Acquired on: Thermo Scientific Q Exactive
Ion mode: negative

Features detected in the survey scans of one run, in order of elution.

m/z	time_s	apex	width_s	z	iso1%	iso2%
160.043	431	1.7e5	4	-	-	-
681.354	431	1.6e5	4	-	-	-
504.309	431	1.5e5	4	-	-	-
622.996	431	1.3e5	7	-	-	-
576.286	431	1.3e5	3	-	-	-
252.054	431	1.3e5	4	-	-	-
642.353	431	1.3e5	4	-	-	-
229.155	431	1.2e5	3	-	-	-
901.543	431	1.2e5	2	-	-	-
457.236	431	1.1e5	5	-	-	-
412.216	431	1.1e5	3	-	-	-
405.992	431	1.0e5	7	-	-	-
480.656	431	1.0e5	29	-	-	-
438.261	431	9.8e4	4	-	-	-
581.320	431	9.7e4	2	-	-	-
833.516	431	9.3e4	3	-	-	-
481.988	431	9.1e4	4	-	-	-
171.056	431	8.9e4	5	-	-	-
215.014	431	8.1e4	8	-	-	-
661.275	431	5.4e5	4	1	32	-
285.126	431	4.8e5	4	1	18	-
231.077	431	4.4e5	4	-	-	-
568.267	431	4.2e5	4	1	45	-
697.356	431	3.8e5	3	1	29	-
178.051	431	3.5e5	3	-	-	-
383.484	431	3.4e5	56	-	-	-
188.035	431	3.0e5	4	-	-	-
313.119	431	2.9e5	4	-	-	-
737.536	431	2.3e5	4	1	44	42
531.283	431	2.2e5	3	-	-	-
409.236	431	2.2e5	5	-	-	-
252.973	431	2.0e5	58	-	-	-
193.061	431	1.7e5	4	-	-	-
557.912	431	1.6e5	4	-	-	-
331.141	431	1.5e5	3	-	-	-
949.526	431	1.4e5	3	-	-	-
496.268	431	1.4e5	5	-	-	-
108.045	431	1.3e5	16	-	-	-
529.910	431	1.2e5	4	-	-	-
311.104	431	1.2e5	3	-	-	-
323.055	431	1.1e5	5	-	-	-
466.293	431	1.1e5	4	-	-	-
584.349	431	1.1e5	4	-	-	-
343.149	431	1.0e5	3	-	-	-
481.236	431	1.0e5	2	-	-	-
184.097	431	1.0e5	4	-	-	-
595.496	431	9.3e4	5	-	-	-
730.001	431	8.9e4	25	-	-	-
630.336	431	7.5e4	3	-	-	-
108.920	432	5.0e5	73	-	-	-
464.986	432	4.2e5	69	-	-	-
172.098	432	3.9e5	5	-	-	-
656.369	432	1.8e5	4	-	-	-
412.246	432	1.7e5	5	-	-	-
181.050	432	1.5e5	5	-	-	-
551.993	432	1.5e5	36	-	-	-
528.285	432	1.4e5	3	-	-	-
935.545	432	1.4e5	4	1	49	-
304.978	432	1.2e5	8	-	-	-
553.324	432	1.2e5	37	-	-	-
314.103	432	1.2e5	4	-	-	-
485.092	432	1.1e5	3	-	-	-
514.993	432	1.1e5	45	-	-	-
543.492	432	1.0e5	8	-	-	-
439.483	432	9.8e4	6	-	-	-
277.478	432	9.2e4	27	-	-	-
406.990	432	8.7e4	21	-	-	-
132.045	432	7.9e4	3	-	-	-
735.520	432	7.5e4	5	-	-	-
106.923	432	5.2e5	67	-	-	-
544.267	432	3.7e5	4	1	37	-
461.990	432	3.2e5	54	-	-	-
411.983	432	2.7e5	48	-	-	-
534.304	432	2.3e5	4	1	32	-
302.981	432	2.1e5	41	-	-	-
225.051	432	1.4e5	13	-	-	-
517.323	432	1.3e5	42	-	-	-
398.104	432	1.3e5	11	-	-	-
164.839	432	1.1e5	9	-	-	-
506.324	432	1.1e5	3	-	-	-
605.322	432	1.0e5	4	-	-	-
221.041	432	1.0e5	2	-	-	-
544.490	432	8.9e4	5	-	-	-
393.277	432	8.6e4	3	-	-	-
518.654	432	8.1e4	3	-	-	-
594.241	432	8.0e4	3	-	-	-
413.980	432	7.9e4	11	-	-	-
409.986	432	5.7e5	47	-	-	-
158.082	432	4.1e5	5	-	-	-
407.989	432	3.9e5	35	-	-	-
381.487	432	3.6e5	35	-	-	-
436.487	432	2.7e5	54	-	-	-
384.483	432	2.5e5	49	-	-	-
249.088	432	2.4e5	6	-	-	-
433.235	432	1.7e5	5	-	-	-
271.041	432	1.5e5	7	-	-	-
516.657	432	1.5e5	45	-	-	-
380.489	432	1.3e5	46	-	-	-
492.486	432	1.3e5	57	-	-	-
839.003	432	1.2e5	2	1	84	-
151.059	432	1.2e5	95	-	-	-
235.072	432	9.7e4	6	-	-	-
499.265	432	9.0e4	11	-	-	-
409.320	432	8.0e4	4	-	-	-
190.050	432	7.9e4	5	-	-	-
246.982	433	5.3e5	66	-	-	-
299.985	433	4.5e5	62	-	-	-
127.943	433	3.6e5	49	-	-	-
91.967	433	3.2e5	72	-	-	-
463.987	433	3.2e5	62	-	-	-
263.628	433	2.5e5	7	-	-	-
275.481	433	1.8e5	12	-	-	-
110.917	433	1.8e5	61	-	-	-
434.490	433	1.7e5	5	-	-	-
438.484	433	1.7e5	30	-	-	-
623.994	433	1.7e5	3	1	56	-
465.984	433	1.4e5	47	-	-	-
365.246	433	1.4e5	6	-	-	-
300.984	433	1.3e5	27	-	-	-
596.495	433	1.3e5	5	-	-	-
106.981	433	1.1e5	8	-	-	-
519.986	433	1.1e5	28	-	-	-
640.997	433	9.8e4	18	-	-	-
103.003	433	7.8e4	12	-	-	-
410.984	433	2.5e5	47	-	-	-
463.654	433	9.2e4	2	-	-	-
412.981	433	9.2e4	4	-	-	-
515.326	433	8.7e4	2	-	-	-
568.995	433	8.1e4	4	-	-	-
250.976	433	5.9e5	66	-	-	-
460.992	433	3.7e5	67	-	-	-
305.976	433	3.1e5	62	-	-	-
166.018	433	2.3e5	7	-	-	-
437.486	433	2.2e5	54	-	-	-
79.957	433	1.7e5	12	-	-	-
466.982	433	1.6e5	5	-	-	-
276.479	433	1.5e5	33	-	-	-
516.990	433	1.4e5	31	-	-	-
597.494	433	1.3e5	4	-	-	-
542.494	433	1.1e5	6	-	-	-
569.993	433	8.0e4	20	-	-	-
594.499	433	7.5e4	3	-	-	-
408.987	434	2.9e5	53	-	-	-
435.488	434	2.7e5	42	-	-	-
445.987	434	1.8e5	39	-	-	-
167.035	434	1.3e5	7	-	-	-
307.973	434	1.1e5	28	-	-	-
190.054	434	1.1e5	7	-	-	-
162.842	434	1.1e5	9	-	-	-
274.482	434	1.0e5	22	-	-	-
131.035	434	3.2e5	7	-	-	-
146.028	435	4.4e5	9	-	-	-
128.035	435	1.5e5	15	-	-	-
621.999	435	1.3e5	6	-	-	-
598.492	435	1.0e5	8	-	-	-
99.009	435	4.8e5	8	-	-	-
126.987	435	1.5e5	8	-	-	-
323.010	435	1.4e5	10	-	-	-
330.918	435	9.4e4	18	-	-	-
837.005	435	8.7e4	4	-	-	-
312.908	435	7.6e4	5	-	-	-
153.998	435	7.6e4	6	-	-	-
287.034	436	1.3e5	11	-	-	-
365.012	436	8.3e4	9	-	-	-
210.931	437	2.1e5	6	-	-	-
137.035	437	9.7e4	11	-	-	-
208.934	437	5.0e5	6	-	-	-
108.902	437	8.4e4	9	-	-	-
201.055	438	2.1e5	10	-	-	-
130.957	438	1.5e5	15	-	-	-
96.969	438	2.2e5	13	-	-	-
96.960	438	1.7e5	18	-	-	-
409.091	438	1.1e5	7	-	-	-
96.922	438	1.7e5	10	-	-	-
232.995	438	7.8e4	11	-	-	-
498.262	439	3.2e5	12	-	-	-
224.165	439	2.7e5	14	-	-	-
220.971	439	1.2e5	10	-	-	-
500.259	439	1.0e5	7	-	-	-
255.822	439	9.0e4	3	-	-	-
165.078	439	2.3e5	8	-	-	-
257.819	439	8.9e4	3	-	-	-
140.986	439	3.2e5	10	-	-	-
130.996	439	1.3e5	11	-	-	-
250.981	439	9.1e4	21	-	-	-
137.986	440	4.0e5	23	-	-	-
128.999	440	2.0e5	12	-	-	-
201.802	440	1.9e5	9	-	-	-
276.977	440	1.6e5	9	-	-	-
158.846	440	1.4e5	5	-	-	-
137.024	440	1.1e5	17	-	-	-
118.969	440	8.2e4	15	-	-	-
463.289	440	7.8e4	6	-	-	-
166.051	440	4.3e5	97	-	-	-
138.056	440	3.1e5	17	-	-	-
227.067	440	1.5e5	8	-	-	-
152.035	440	1.4e5	126	-	-	-
191.019	440	1.0e5	17	-	-	-
153.868	440	9.0e4	6	-	-	-
98.967	440	8.3e4	15	-	-	-
164.035	440	5.5e5	7	1	8	-
173.004	440	4.4e5	25	-	-	-
205.050	440	4.1e5	22	-	-	-
142.998	440	3.7e5	19	-	-	-
220.030	440	3.3e5	21	-	-	-
136.891	440	3.0e5	12	-	-	-
151.040	440	2.0e5	13	-	-	-
259.039	440	1.6e5	17	-	-	-
93.034	440	1.6e5	15	-	-	-
170.023	440	1.6e5	4	-	-	-
203.034	440	1.6e5	4	-	-	-
209.064	440	1.3e5	20	-	-	-
135.894	440	1.0e5	16	-	-	-
200.050	440	8.2e4	14	-	-	-
148.015	440	7.6e4	13	-	-	-
265.037	440	7.5e4	2	-	-	-
189.004	440	7.5e4	6	-	-	-
187.039	441	4.9e5	13	-	-	-
226.013	441	4.2e5	8	-	-	-
208.985	441	3.7e5	15	-	-	-
488.090	441	2.7e5	6	1	19	-
244.038	441	2.1e5	12	-	-	-
140.035	441	2.0e5	18	-	-	-
329.081	441	1.8e5	4	-	-	-
184.025	441	1.5e5	16	-	-	-
191.034	441	1.4e5	8	-	-	-
228.010	441	1.4e5	7	-	-	-
213.051	441	1.4e5	16	-	-	-
174.023	441	1.3e5	9	-	-	-
502.274	441	1.3e5	6	1	31	-
291.075	441	1.2e5	12	-	-	-
272.071	441	9.6e4	7	-	-	-
107.050	441	9.3e4	11	-	-	-
136.040	441	8.0e4	25	-	-	-
275.034	441	7.7e4	9	-	-	-
462.285	441	2.8e5	7	-	-	-
207.047	441	1.4e5	15	-	-	-
223.028	441	1.3e5	12	-	-	-
329.092	441	1.3e5	9	-	-	-
275.070	441	1.2e5	7	-	-	-
294.032	441	6.8e5	9	1	11	41
188.023	441	2.5e5	13	-	-	-
116.972	441	2.4e5	19	-	-	-
182.930	441	2.1e5	11	-	-	-
180.077	441	1.9e5	16	-	-	-
175.001	441	1.8e5	22	-	-	-
196.842	441	1.5e5	9	-	-	-
162.023	441	1.5e5	13	-	-	-
286.050	441	1.2e5	10	-	-	-
173.009	441	1.2e5	21	-	-	-
375.113	441	9.0e4	15	-	-	-
162.030	441	8.6e4	7	-	-	-
342.077	441	8.2e4	13	-	-	-
300.067	441	8.0e4	14	-	-	-
261.055	442	3.6e5	17	-	-	-
527.296	442	1.8e5	6	1	37	-
210.982	442	1.3e5	14	-	-	-
147.031	442	1.2e5	8	-	-	-
94.030	442	1.1e5	17	-	-	-
198.839	442	1.1e5	8	-	-	-
166.062	442	8.4e4	30	-	-	-
253.032	442	4.5e5	10	1	8	-
256.236	442	1.5e5	121	-	-	-
189.036	442	1.5e5	13	-	-	-
254.080	442	1.5e5	13	-	-	-
96.045	442	1.3e5	13	-	-	-
242.078	442	1.3e5	24	-	-	-
184.927	442	8.3e4	8	-	-	-
121.032	442	4.0e5	26	-	-	-
225.025	442	1.4e5	10	-	-	-
218.933	442	1.3e5	9	-	-	-
182.057	443	2.0e5	30	-	-	-
95.025	443	1.3e5	60	-	-	-
115.003	443	1.1e5	22	-	-	-
228.026	443	7.5e4	20	-	-	-
340.080	443	1.6e5	12	-	-	-
193.815	443	8.8e4	10	-	-	-
138.019	444	4.7e5	131	-	-	-
87.045	444	2.5e5	223	-	-	-
233.044	444	2.1e5	16	-	-	-
148.007	444	2.1e5	11	-	-	-
260.044	444	1.4e5	14	-	-	-
272.034	444	1.3e5	18	-	-	-
219.175	444	1.0e5	78	-	-	-
89.043	444	3.1e5	29	-	-	-
192.030	444	2.5e5	15	-	-	-
233.016	444	1.6e5	17	-	-	-
120.045	444	1.2e5	19	-	-	-
171.102	444	1.0e5	182	-	-	-
123.048	445	2.0e5	37	-	-	-
144.066	445	1.5e5	16	-	-	-
240.099	445	1.3e5	15	-	-	-
74.023	445	6.0e5	30	-	-	-
283.264	445	4.7e5	213	-	-	-
399.679	445	1.2e5	7	-	-	-
156.018	445	8.1e4	18	-	-	-
144.030	445	1.9e5	10	-	-	-
105.038	446	2.1e5	41	-	-	-
117.038	446	1.4e5	27	-	-	-
219.142	446	9.1e4	10	-	-	-
115.076	447	2.9e5	88	1	8	-
112.040	447	9.5e4	21	-	-	-
250.047	447	7.7e4	15	-	-	-
250.039	448	1.7e5	13	-	-	-
89.035	448	1.6e5	29	-	-	-
135.048	448	1.2e5	21	-	-	-
153.059	448	7.6e4	28	-	-	-
109.040	449	1.9e5	26	-	-	-
257.819	449	1.6e5	11	-	-	-
321.051	450	2.2e5	19	-	-	-
151.062	450	1.9e5	28	-	-	-
154.014	450	6.0e5	15	-	-	-
255.822	450	1.6e5	9	-	-	-
99.028	450	1.0e5	15	-	-	-
83.025	451	4.5e5	127	-	-	-
110.024	451	2.7e5	18	-	-	-
121.944	452	1.2e5	76	-	-	-
129.092	453	1.5e5	90	-	-	-
119.947	453	3.4e5	80	-	-	-
189.858	453	7.7e4	17	-	-	-
194.045	454	1.5e5	39	-	-	-
134.036	454	1.3e5	60	-	-	-
260.063	454	7.9e4	25	-	-	-
417.321	454	7.5e4	123	-	-	-
115.040	455	4.2e5	131	1	8	-
236.004	455	1.1e5	52	-	-	-
187.861	455	1.4e5	14	-	-	-
317.161	455	7.7e4	15	-	-	-
101.024	457	4.0e5	4	-	-	-
245.052	457	1.5e5	46	-	-	-
156.998	457	9.2e4	110	-	-	-
282.039	457	7.6e4	19	-	-	-
197.042	458	1.2e5	52	-	-	-
634.316	458	8.3e4	33	-	-	-
139.984	460	4.6e5	9	-	-	-
304.063	460	6.3e5	22	1	11	-
146.008	461	2.1e5	16	-	-	-
73.011	462	1.1e5	16	-	-	-
328.080	462	7.6e4	12	-	-	-
241.125	462	1.2e5	12	-	-	-
102.018	463	1.8e5	16	-	-	-
303.083	463	1.6e5	19	-	-	-
116.017	464	8.9e4	16	-	-	-
191.082	464	1.9e5	15	-	-	-
226.015	464	1.0e5	12	-	-	-
244.065	465	1.2e5	19	-	-	-
335.031	465	7.5e4	9	-	-	-
367.099	466	1.2e5	16	-	-	-
316.080	466	1.1e5	13	-	-	-
355.045	466	9.4e4	8	-	-	-
370.974	466	8.9e4	20	-	-	-
80.965	467	6.0e5	11	-	-	-
110.975	467	4.0e5	11	-	-	-
135.050	467	1.4e5	24	-	-	-
266.089	468	3.9e5	20	-	-	-
309.043	468	1.1e5	12	-	-	-
327.114	468	3.0e5	20	-	-	-
632.300	468	2.8e5	9	1	38	-
273.066	468	2.7e5	14	-	-	-
336.062	468	1.7e5	13	-	-	-
214.015	469	7.4e4	17	-	-	-
305.056	471	1.0e5	25	-	-	-
325.159	471	8.7e4	18	-	-	-
319.139	472	1.0e5	19	1	17	-
303.146	472	3.8e5	11	-	-	-
235.072	473	2.1e5	9	-	-	-
88.997	477	1.1e5	5	-	-	-
89.052	479	1.2e5	3	-	-	-
210.949	482	1.0e5	43	-	-	-
254.015	483	4.2e5	72	-	-	-
155.009	484	3.0e5	10	-	-	-
288.018	484	1.0e5	16	-	-	-
111.020	484	2.1e5	17	-	-	-
91.031	484	2.2e5	21	-	-	-
88.998	485	1.6e5	4	-	-	-
89.052	485	1.5e5	3	-	-	-
211.946	485	1.2e5	36	-	-	-
255.088	487	1.0e5	15	-	-	-
235.953	488	1.7e5	53	-	-	-
157.036	488	3.6e5	18	-	-	-
375.130	488	9.7e4	15	-	-	-
103.073	489	1.0e5	6	-	-	-
106.041	489	9.0e4	2	-	-	-
435.151	489	1.2e5	15	1	20	-
278.000	489	1.2e5	45	-	-	-
88.997	490	1.8e5	7	-	-	-
127.001	490	9.3e4	92	-	-	-
130.051	490	1.1e5	16	-	-	-
89.051	492	1.6e5	6	-	-	-
632.300	493	2.0e5	11	1	33	-
176.002	494	2.3e5	11	-	-	-
89.051	497	1.1e5	6	-	-	-
103.074	497	9.7e4	6	-	-	-
276.066	497	8.6e4	10	-	-	-
88.998	498	1.1e5	10	-	-	-
103.007	498	9.6e4	10	-	-	-
99.009	500	1.7e5	21	-	-	-
174.016	500	8.0e4	15	-	-	-
129.019	501	1.5e5	20	-	-	-
180.041	504	1.1e5	16	-	-	-
